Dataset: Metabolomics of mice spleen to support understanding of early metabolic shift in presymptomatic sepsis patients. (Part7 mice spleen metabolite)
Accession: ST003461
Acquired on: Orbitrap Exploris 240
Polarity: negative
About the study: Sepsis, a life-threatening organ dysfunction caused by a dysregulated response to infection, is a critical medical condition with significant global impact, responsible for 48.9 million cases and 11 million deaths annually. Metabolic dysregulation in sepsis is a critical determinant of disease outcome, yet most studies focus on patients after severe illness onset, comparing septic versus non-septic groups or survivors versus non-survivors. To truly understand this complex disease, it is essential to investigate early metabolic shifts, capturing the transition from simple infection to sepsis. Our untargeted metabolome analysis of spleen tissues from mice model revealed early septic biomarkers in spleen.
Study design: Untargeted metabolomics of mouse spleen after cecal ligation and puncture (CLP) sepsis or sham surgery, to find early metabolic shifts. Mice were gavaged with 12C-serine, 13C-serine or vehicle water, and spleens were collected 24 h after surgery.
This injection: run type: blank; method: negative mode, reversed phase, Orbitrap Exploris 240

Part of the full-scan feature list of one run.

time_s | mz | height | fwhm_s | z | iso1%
883 | 289.895 | 3.7e4 | 26 | - | -
883 | 224.909 | 3.7e4 | 7 | - | -
883 | 167.924 | 2.7e4 | 7 | - | -
884 | 464.803 | 3.5e4 | 19 | - | -
884 | 101.981 | 3.2e4 | 15 | - | -
884 | 155.897 | 3.1e4 | 4 | - | -
884 | 100.953 | 2.8e4 | 5 | - | -
884 | 488.808 | 2.5e4 | 6 | - | -
885 | 176.949 | 4.5e4 | 20 | - | -
885 | 188.888 | 3.2e4 | 10 | - | -
885 | 102.957 | 2.5e4 | 6 | - | -
885 | 790.695 | 2.5e4 | 10 | - | -
885 | 266.896 | 3.6e4 | 8 | - | -
885 | 342.825 | 3.5e4 | 6 | - | -
885 | 541.824 | 2.8e4 | 4 | - | -
886 | 304.915 | 5.5e4 | 12 | - | -
886 | 678.796 | 4.3e4 | 6 | - | -
886 | 306.908 | 3.1e4 | 18 | - | -
886 | 556.719 | 2.9e4 | 10 | - | -
886 | 778.711 | 2.7e4 | 7 | - | -
887 | 624.707 | 3.3e4 | 32 | - | -
887 | 321.872 | 2.8e4 | 5 | - | -
887 | 209.929 | 2.7e4 | 4 | - | -
887 | 610.810 | 5.4e4 | 20 | - | -
888 | 114.949 | 4.2e4 | 5 | - | -
888 | 120.908 | 3.1e4 | 8 | - | -
888 | 594.838 | 3.0e4 | 5 | - | -
888 | 493.856 | 2.8e4 | 8 | - | -
888 | 343.893 | 4.0e4 | 5 | - | -
888 | 250.884 | 3.8e4 | 46 | - | -
888 | 463.890 | 3.4e4 | 11 | - | -
888 | 597.790 | 3.4e4 | 11 | - | -
889 | 619.767 | 4.4e4 | 19 | - | -
889 | 290.890 | 3.6e4 | 7 | - | -
890 | 384.874 | 3.9e4 | 9 | - | -
890 | 204.974 | 3.9e4 | 5 | - | -
890 | 231.871 | 3.7e4 | 16 | - | -
890 | 630.765 | 3.2e4 | 3 | - | -
890 | 192.890 | 2.6e4 | 3 | - | -
890 | 318.872 | 2.4e4 | 5 | - | -
891 | 147.935 | 3.9e4 | 8 | - | -
891 | 308.864 | 3.4e4 | 4 | - | -
891 | 816.711 | 3.2e4 | 7 | - | -
891 | 99.962 | 2.3e4 | 6 | - | -
892 | 178.949 | 3.6e4 | 7 | - | -
892 | 128.871 | 3.3e4 | 6 | - | -
892 | 451.808 | 3.1e4 | 6 | - | -
892 | 238.859 | 2.7e4 | 8 | - | -
892 | 644.851 | 2.6e4 | 7 | - | -
892 | 446.832 | 2.4e4 | 5 | - | -
892 | 162.934 | 4.4e4 | 5 | - | -
892 | 669.749 | 3.5e4 | 41 | - | -
892 | 321.872 | 2.9e4 | 5 | - | -
892 | 641.776 | 2.6e4 | 10 | - | -
893 | 159.879 | 3.4e4 | 7 | - | -
893 | 172.831 | 3.1e4 | 15 | - | -
893 | 306.859 | 2.7e4 | 7 | - | -
893 | 138.899 | 2.5e4 | 6 | - | -
894 | 744.048 | 3.4e4 | 5 | - | -
894 | 398.887 | 3.2e4 | 17 | - | -
894 | 517.779 | 3.1e4 | 4 | - | -
894 | 746.047 | 2.9e4 | 6 | - | -
894 | 583.811 | 2.7e4 | 6 | - | -
894 | 199.887 | 2.6e4 | 9 | - | -
894 | 206.855 | 3.8e4 | 10 | - | -
894 | 500.784 | 3.5e4 | 6 | - | -
894 | 617.768 | 3.1e4 | 5 | - | -
894 | 230.905 | 2.9e4 | 5 | - | -
894 | 101.981 | 2.7e4 | 9 | - | -
895 | 754.076 | 6.1e4 | 7 | 1 | 55
895 | 218.868 | 3.3e4 | 3 | - | -
895 | 159.009 | 2.6e4 | 9 | - | -
897 | 131.935 | 3.6e4 | 9 | - | -
